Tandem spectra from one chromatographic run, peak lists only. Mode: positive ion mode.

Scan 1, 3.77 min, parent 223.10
148.001 12 | 149.049 7 | 162.996 18 | 164.064 12 |
175.101 8 | 176.025 20 | 177.042 34 | 178.029 17 |
179.003 13 | 180.078 9 | 181.015 8 | 193.027 6 |
194.166 5 | 194.999 12 | 204.037 31 | 205.050 100 |
205.919 20 | 207.035 5

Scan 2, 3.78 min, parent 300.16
187.032 3 | 196.061 4 | 210.931 3 | 220.167 6 |
226.023 3 | 238.194 6 | 239.106 3 | 240.132 12 |
241.063 4 | 254.164 13 | 255.148 4 | 256.156 11 |
264.037 12 | 265.113 3 | 272.091 8 | 281.090 12 |
282.082 100 | 283.135 19

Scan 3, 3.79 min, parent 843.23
349.120 28 | 402.489 30 | 432.315 27 | 609.598 23 |
637.791 25 | 643.058 52 | 653.563 24 | 714.964 23 |
753.162 42 | 754.556 70 | 781.193 46 | 789.098 20 |
799.024 63 | 807.195 62 | 808.171 53 | 824.887 100 |
825.578 22 | 834.345 41

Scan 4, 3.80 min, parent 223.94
148.016 5 | 150.064 9 | 161.897 7 | 162.975 25 |
164.073 15 | 164.965 5 | 175.105 6 | 177.040 38 |
177.991 25 | 179.049 18 | 180.094 52 | 180.967 10 |
182.118 8 | 195.083 10 | 196.072 7 | 205.070 86 |
205.986 100 | 206.962 14

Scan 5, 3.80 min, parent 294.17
194.003 4 | 206.052 4 | 208.063 7 | 216.023 4 |
230.105 6 | 232.166 9 | 234.045 25 | 235.019 5 |
248.079 15 | 249.161 7 | 250.065 14 | 258.147 11 |
259.088 4 | 266.009 4 | 275.061 5 | 276.126 100 |
277.057 30 | 285.234 4

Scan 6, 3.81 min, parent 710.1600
265.164 7 | 370.338 8 | 605.238 7 | 609.785 8 |
646.323 10 | 647.397 8 | 648.108 10 | 657.036 11 |
663.876 20 | 664.545 9 | 666.105 21 | 673.826 26 |
674.368 10 | 674.895 9 | 691.235 36 | 692.142 100 |
692.865 15 | 694.983 16

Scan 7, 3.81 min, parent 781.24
313.311 7 | 316.238 8 | 421.470 8 | 443.065 6 |
475.105 10 | 550.318 6 | 603.425 5 | 630.212 6 |
673.337 5 | 684.127 7 | 695.456 13 | 701.190 22 |
719.105 8 | 727.175 11 | 737.437 5 | 745.323 8 |
763.096 100 | 764.048 13

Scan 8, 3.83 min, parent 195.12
83.970 3 | 88.875 95 | 106.952 10 | 132.939 100 |
134.910 5 | 135.985 3 | 138.082 7 | 139.051 2 |
149.039 7 | 151.004 25 | 153.121 6 | 154.052 2 |
162.962 2 | 166.167 3 | 167.004 8 | 176.038 3 |
176.904 79 | 178.091 6

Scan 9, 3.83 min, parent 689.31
428.920 23 | 458.985 15 | 474.006 15 | 517.180 16 |
591.208 14 | 608.972 11 | 627.134 20 | 635.843 12 |
645.016 23 | 645.576 24 | 652.274 12 | 653.068 62 |
654.262 32 | 658.708 21 | 661.645 16 | 670.280 13 |
671.132 100 | 672.156 52

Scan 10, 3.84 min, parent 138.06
71.998 4 | 81.997 25 | 82.926 6 | 92.021 2 |
95.904 95 | 96.985 9 | 101.967 7 | 105.116 3 |
108.980 11 | 109.860 80 | 110.923 51 | 119.879 60 |
120.952 100

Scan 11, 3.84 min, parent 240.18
180.143 2 | 194.111 4 | 195.013 100 | 212.126 5 |
222.079 26 | 223.052 4

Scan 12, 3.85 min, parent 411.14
277.119 2 | 323.127 2 | 331.212 3 | 333.047 2 |
346.709 2 | 349.068 6 | 350.343 3 | 351.219 6 |
365.109 16 | 366.332 3 | 367.194 9 | 368.199 3 |
375.031 10 | 383.022 3 | 392.228 4 | 393.025 100 |
394.089 23 | 402.131 4

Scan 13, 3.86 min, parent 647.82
557.819 6 | 571.127 6 | 584.990 12 | 586.214 11 |
588.099 8 | 594.119 10 | 594.883 9 | 601.208 6 |
603.267 20 | 604.142 9 | 611.059 13 | 612.032 36 |
612.900 7 | 629.093 92 | 630.117 100 | 631.101 7 |
638.307 15 | 639.130 7

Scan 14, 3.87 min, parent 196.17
84.030 3 | 88.924 17 | 89.905 19 | 133.033 12 |
133.908 22 | 135.940 8 | 137.023 6 | 138.112 6 |
149.932 10 | 151.038 4 | 152.011 9 | 153.148 4 |
154.042 9 | 161.044 4 | 168.133 4 | 177.953 100 |
178.981 14 | 187.810 3

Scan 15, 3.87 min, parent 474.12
385.188 6 | 392.206 4 | 411.235 6 | 412.106 6 |
413.038 4 | 414.158 6 | 420.904 7 | 427.030 5 |
428.122 9 | 429.221 10 | 430.148 17 | 431.081 6 |
437.234 6 | 438.082 19 | 438.960 21 | 455.102 51 |
456.064 100 | 457.046 43

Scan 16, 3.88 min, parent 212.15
125.165 2 | 151.142 5 | 152.066 6 | 166.202 6 |
166.922 5 | 167.917 4 | 169.034 4 | 169.909 5 |
176.138 4 | 184.093 5 | 194.126 65 | 195.024 100 |
202.961 4

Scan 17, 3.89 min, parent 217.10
111.080 5 | 126.900 6 | 142.019 8 | 142.995 6 |
145.049 11 | 155.035 29 | 156.089 10 | 171.080 19 |
172.124 12 | 172.995 32 | 174.222 7 | 175.125 15 |
181.167 7 | 185.053 10 | 189.003 31 | 198.057 21 |
199.005 100 | 199.989 27

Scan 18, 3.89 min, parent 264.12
159.992 11 | 190.069 3 | 199.987 3 | 202.121 4 |
204.135 6 | 205.086 3 | 218.124 14 | 219.019 3 |
220.131 11 | 222.086 3 | 228.052 4 | 236.078 6 |
246.071 100 | 246.954 9 | 249.086 3 | 264.121 52

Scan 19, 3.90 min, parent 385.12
281.121 2 | 295.063 3 | 312.312 3 | 320.963 3 |
323.054 6 | 325.017 3 | 331.182 2 | 339.038 12 |
340.049 3 | 341.204 11 | 349.037 10 | 350.094 4 |
352.949 3 | 366.139 4 | 367.066 100 | 368.043 14

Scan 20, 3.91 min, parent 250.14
168.979 9 | 176.097 3 | 188.157 3 | 189.078 8 |
190.061 5 | 191.099 3 | 201.121 31 | 203.127 2 |
204.049 9 | 206.188 5 | 208.104 4 | 214.040 2 |
215.122 3 | 222.048 4 | 230.068 4 | 231.158 3 |
232.032 100 | 233.012 8

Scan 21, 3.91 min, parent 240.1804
143.135 3 | 152.041 3 | 176.092 3 | 179.113 5 |
181.161 8 | 182.114 3 | 183.039 4 | 195.048 39 |
196.017 99 | 197.072 4 | 198.030 3 | 199.066 3 |
205.073 7 | 209.043 7 | 213.227 10 | 223.014 100 |
224.118 25 | 231.963 4

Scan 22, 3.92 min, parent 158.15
57.048 7 | 87.992 15 | 98.006 13 | 99.908 6 |
102.000 94 | 106.875 91 | 108.869 5 | 112.005 17 |
113.099 4 | 114.003 12 | 114.968 4 | 116.029 19 |
123.042 4 | 126.041 21 | 130.107 28 | 139.976 100 |
141.014 20 | 148.928 8

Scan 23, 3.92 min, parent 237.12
119.983 4 | 137.030 4 | 152.995 2 | 163.892 12 |
175.083 11 | 177.156 5 | 178.089 3 | 179.097 3 |
191.020 7 | 192.092 6 | 193.181 10 | 195.005 4 |
201.094 4 | 209.065 10 | 218.992 100 | 220.114 11

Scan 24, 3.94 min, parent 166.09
119.936 100 | 123.859 5 | 137.892 3 | 148.001 14 |
149.067 9

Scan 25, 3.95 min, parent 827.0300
481.188 9 | 500.517 12 | 565.722 9 | 569.811 11 |
581.972 12 | 633.286 14 | 677.769 10 | 680.525 25 |
765.191 15 | 780.382 23 | 782.281 18 | 783.220 19 |
786.096 10 | 790.421 11 | 791.258 10 | 798.339 12 |
808.070 43 | 809.172 100

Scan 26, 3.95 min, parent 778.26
287.031 10 | 324.305 11 | 408.384 6 | 444.501 8 |
462.423 6 | 570.121 9 | 586.129 6 | 651.960 6 |
689.484 8 | 698.323 6 | 701.137 6 | 715.197 7 |
716.274 11 | 721.159 7 | 725.273 7 | 734.074 28 |
743.030 12 | 760.142 100

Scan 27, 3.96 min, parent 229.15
69.907 32 | 86.053 6 | 115.919 54 | 128.941 10 |
142.082 5 | 146.890 11 | 151.160 3 | 169.085 5 |
183.107 13 | 184.012 14 | 184.959 5 | 186.126 4 |
187.087 7 | 193.060 10 | 200.945 10 | 211.007 100 |
212.002 16 | 220.153 2

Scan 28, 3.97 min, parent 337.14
233.161 3 | 247.059 3 | 249.211 3 | 273.192 3 |
275.088 6 | 277.166 7 | 291.111 13 | 292.214 7 |
293.153 14 | 294.208 5 | 295.184 3 | 301.140 8 |
302.039 4 | 307.119 3 | 309.086 6 | 318.149 4 |
319.118 100 | 320.131 20

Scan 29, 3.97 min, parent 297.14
139.056 3 | 164.006 3 | 209.148 3 | 234.234 3 |
235.132 6 | 236.078 5 | 237.244 6 | 251.095 12 |
252.002 5 | 253.233 13 | 254.042 4 | 261.099 8 |
262.022 3 | 265.055 3 | 269.103 3 | 278.113 10 |
279.079 100 | 280.034 22

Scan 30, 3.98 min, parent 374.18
184.087 3 | 312.154 8 | 313.118 4 | 314.059 5 |
316.068 2 | 328.134 13 | 329.113 7 | 330.100 10 |
331.145 5 | 336.998 2 | 338.096 16 | 338.971 17 |
344.210 3 | 346.098 8 | 355.077 15 | 356.114 100 |
357.028 57 | 364.743 4

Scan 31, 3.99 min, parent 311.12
136.046 5 | 164.969 16 | 182.001 70 | 237.179 2 |
247.056 4 | 248.106 3 | 249.083 5 | 251.130 4 |
265.106 11 | 266.065 4 | 267.068 9 | 275.064 9 |
276.156 3 | 283.057 4 | 292.109 3 | 293.015 100 |
294.108 30 | 302.191 3

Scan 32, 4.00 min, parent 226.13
83.947 4 | 126.064 3 | 152.085 3 | 166.011 5 |
168.053 3 | 179.979 12 | 180.930 4 | 182.074 4 |
184.088 5 | 190.171 3 | 191.177 3 | 195.074 3 |
197.034 3 | 198.105 4 | 208.035 71 | 209.024 100 |
217.065 5

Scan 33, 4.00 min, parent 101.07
55.998 3 | 58.943 49 | 73.009 10 | 74.015 29 |
82.893 100 | 83.883 29

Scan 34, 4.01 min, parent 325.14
235.216 3 | 252.946 2 | 261.116 3 | 263.259 5 |
265.064 4 | 268.197 20 | 269.107 34 | 279.092 13 |
280.214 3 | 281.112 10 | 289.073 9 | 290.102 4 |
307.025 100 | 308.040 17

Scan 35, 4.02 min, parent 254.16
194.176 2 | 207.986 3 | 209.011 100 | 210.119 2 |
218.055 3 | 235.114 6 | 236.089 22 | 237.041 4

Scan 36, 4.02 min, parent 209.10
102.955 4 | 163.030 56 | 165.095 3 | 181.178 2 |
191.036 100 | 191.984 5

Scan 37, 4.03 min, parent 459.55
379.085 3 | 396.118 4 | 397.122 5 | 398.067 6 |
399.189 3 | 400.253 4 | 406.052 5 | 413.064 9 |
413.989 9 | 415.098 17 | 416.036 9 | 422.950 22 |
424.072 7 | 424.998 5 | 440.483 4 | 441.104 100 |
442.122 69 | 443.045 8

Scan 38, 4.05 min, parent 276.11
190.012 4 | 203.949 7 | 212.068 6 | 214.070 6 |
216.047 11 | 217.192 4 | 218.048 6 | 230.135 21 |
231.113 7 | 232.076 19 | 240.125 13 | 244.216 4 |
248.084 8 | 257.269 13 | 258.059 100 | 259.063 19 |
261.134 5 | 266.937 6

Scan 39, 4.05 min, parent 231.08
86.009 34 | 160.006 8 | 170.091 7 | 171.144 8 |
171.996 10 | 173.072 47 | 175.195 6 | 185.044 29 |
187.065 8 | 189.119 7 | 195.085 7 | 199.808 5 |
202.077 5 | 203.025 21 | 213.028 100 | 214.042 34 |
216.219 6 | 222.740 7

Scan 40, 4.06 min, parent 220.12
89.903 23 | 145.983 3 | 147.126 7 | 159.935 3 |
161.123 2 | 162.049 3 | 174.014 17 | 175.090 2 |
175.946 11 | 176.951 5 | 178.033 4 | 184.008 20 |
188.204 3 | 189.124 3 | 191.993 7 | 202.102 100 |
203.017 4

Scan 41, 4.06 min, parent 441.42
282.192 2 | 367.013 2 | 376.968 4 | 378.024 2 |
379.097 5 | 380.223 3 | 381.005 4 | 382.017 2 |
387.105 2 | 395.044 13 | 396.128 6 | 397.121 13 |
398.234 3 | 405.148 13 | 406.174 6 | 413.160 4 |
423.073 100 | 424.061 45

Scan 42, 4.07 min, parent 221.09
175.002 100 | 177.105 3 | 201.982 6 | 203.080 14 |
203.997 7

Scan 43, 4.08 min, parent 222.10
87.985 6 | 101.949 6 | 116.046 6 | 130.015 7 |
147.986 43 | 162.121 7 | 175.031 100 | 176.087 65 |
177.121 8 | 178.069 12 | 180.133 5 | 191.162 5 |
192.031 5 | 194.059 9 | 203.055 16 | 204.001 95 |
205.151 16 | 207.081 8

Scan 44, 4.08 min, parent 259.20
111.950 100 | 130.028 3 | 171.033 5 | 172.137 8 |
189.096 8 | 199.087 5 | 200.120 15 | 203.058 3 |
212.962 13 | 214.130 8 | 215.138 9 | 216.117 5 |
217.064 3 | 223.069 3 | 227.015 4 | 231.014 4 |
241.058 56 | 242.085 19

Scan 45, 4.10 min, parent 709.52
381.098 5 | 492.365 5 | 559.031 7 | 628.826 6 |
630.306 7 | 637.721 7 | 656.379 5 | 663.008 5 |
665.416 23 | 666.077 8 | 672.705 7 | 673.313 12 |
674.029 15 | 681.379 8 | 691.037 100 | 692.006 38 |
698.569 5 | 700.373 5

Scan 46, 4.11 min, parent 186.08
87.958 8 | 97.931 5 | 98.939 5 | 112.026 4 |
115.931 5 | 126.043 31 | 126.976 5 | 130.133 5 |
137.893 8 | 140.003 16 | 142.033 9 | 143.957 16 |
150.028 4 | 154.129 4 | 158.156 8 | 168.007 100 |
169.025 10 | 176.792 8

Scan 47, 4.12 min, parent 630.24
400.282 8 | 445.269 14 | 507.162 4 | 507.766 6 |
523.468 5 | 524.323 5 | 548.176 10 | 557.255 7 |
566.742 5 | 569.511 6 | 576.996 9 | 586.219 26 |
594.136 27 | 594.825 24 | 611.228 4 | 612.089 100 |
613.066 33 | 621.879 7

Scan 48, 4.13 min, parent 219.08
134.894 5 | 145.977 100 | 158.081 3 | 159.028 7 |
159.981 6 | 161.050 3 | 163.043 5 | 173.035 10 |
174.108 5 | 175.124 5 | 176.062 21 | 176.984 28 |
190.108 5 | 191.124 14 | 199.994 8 | 201.028 31 |
201.993 10 | 219.082 42

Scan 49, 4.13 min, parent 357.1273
242.057 3 | 275.252 3 | 293.019 3 | 294.095 4 |
295.036 4 | 296.111 2 | 297.098 5 | 298.137 3 |
311.082 11 | 312.105 7 | 313.118 12 | 314.296 4 |
321.135 12 | 322.038 3 | 329.120 5 | 338.178 21 |
339.088 100 | 340.057 25

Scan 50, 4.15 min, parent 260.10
111.923 100 | 113.007 10 | 156.002 11 | 171.177 8 |
172.107 7 | 198.187 6 | 200.027 17 | 202.183 6 |
214.024 19 | 215.160 7 | 216.045 12 | 218.058 9 |
224.045 5 | 231.101 7 | 232.000 12 | 241.064 17 |
242.051 73 | 243.021 14

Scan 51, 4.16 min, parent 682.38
340.288 9 | 468.230 11 | 488.797 10 | 493.953 13 |
559.239 15 | 577.125 15 | 604.192 12 | 618.225 13 |
621.117 19 | 636.017 22 | 638.281 23 | 639.287 9 |
646.110 29 | 646.964 42 | 654.167 10 | 663.634 32 |
664.148 100 | 665.075 64

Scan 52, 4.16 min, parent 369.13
295.279 2 | 305.028 4 | 306.105 4 | 307.044 5 |
308.161 6 | 309.145 5 | 315.058 2 | 323.138 10 |
324.202 6 | 325.187 7 | 333.023 12 | 334.109 3 |
341.148 3 | 350.148 20 | 351.002 100 | 352.093 17

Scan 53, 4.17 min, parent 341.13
138.927 2 | 182.140 5 | 253.116 3 | 277.098 3 |
279.083 6 | 281.075 5 | 295.132 11 | 296.091 5 |
297.111 10 | 298.185 3 | 305.047 11 | 306.175 4 |
313.097 4 | 322.155 5 | 323.053 100 | 324.010 22

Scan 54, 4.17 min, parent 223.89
120.953 27 | 130.159 7 | 138.119 18 | 148.022 7 |
149.002 10 | 149.985 9 | 163.009 14 | 164.044 17 |
177.028 19 | 178.054 27 | 179.068 16 | 180.099 18 |
181.142 8 | 195.103 8 | 196.130 13 | 205.044 80 |
205.978 100 | 207.046 13

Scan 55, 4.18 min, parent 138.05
68.899 9 | 81.911 11 | 95.902 100 | 110.009 49 |
110.976 10 | 119.947 27 | 120.944 15 | 122.988 7

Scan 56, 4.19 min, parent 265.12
177.049 2 | 203.160 3 | 204.992 3 | 219.052 14 |
220.166 3 | 221.028 10 | 229.161 4 | 235.129 3 |
237.111 5 | 247.068 100 | 248.075 10

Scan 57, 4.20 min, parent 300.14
182.132 2 | 236.087 2 | 237.141 2 | 238.156 3 |
240.274 4 | 246.082 6 | 253.214 2 | 254.125 7 |
255.158 3 | 256.114 5 | 264.150 17 | 272.108 2 |
281.076 12 | 282.085 100 | 283.017 8

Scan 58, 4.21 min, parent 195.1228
106.916 11 | 124.991 3 | 132.910 56 | 135.002 9 |
135.987 6 | 136.953 7 | 138.026 10 | 138.978 9 |
149.036 16 | 151.002 15 | 152.119 6 | 152.990 17 |
163.981 3 | 166.992 12 | 176.104 6 | 176.991 100 |
178.012 17 | 185.969 4

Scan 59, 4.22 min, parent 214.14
110.951 6 | 112.059 2 | 128.047 4 | 136.001 12 |
140.009 4 | 154.014 20 | 157.973 11 | 168.149 100 |
169.183 3 | 170.119 3 | 172.164 4 | 178.010 7 |
182.176 3 | 184.150 3 | 186.151 4 | 195.137 3 |
196.052 80 | 197.085 11

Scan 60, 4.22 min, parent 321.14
247.234 3 | 249.199 2 | 259.061 7 | 260.180 5 |
261.057 9 | 262.049 3 | 275.132 13 | 276.059 8 |
277.095 21 | 278.192 3 | 285.126 7 | 286.006 3 |
289.095 3 | 291.167 8 | 293.149 7 | 302.078 4 |
303.080 100 | 304.021 33

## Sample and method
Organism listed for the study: Coral reef sea water
MS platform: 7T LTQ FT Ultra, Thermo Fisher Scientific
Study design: Dissolved organic matter in reef seawater was profiled to test how sponge metabolism changes its composition. Seawater entering (inhalant) and exiting (exhalent) two Caribbean sponge species was compared with off reef seawater.
Material: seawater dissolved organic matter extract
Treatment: off reef seawater
Setting: near-shore hard bottom reef
Method: reverse phase LC, positive ESI, FT-ICR
Dataset: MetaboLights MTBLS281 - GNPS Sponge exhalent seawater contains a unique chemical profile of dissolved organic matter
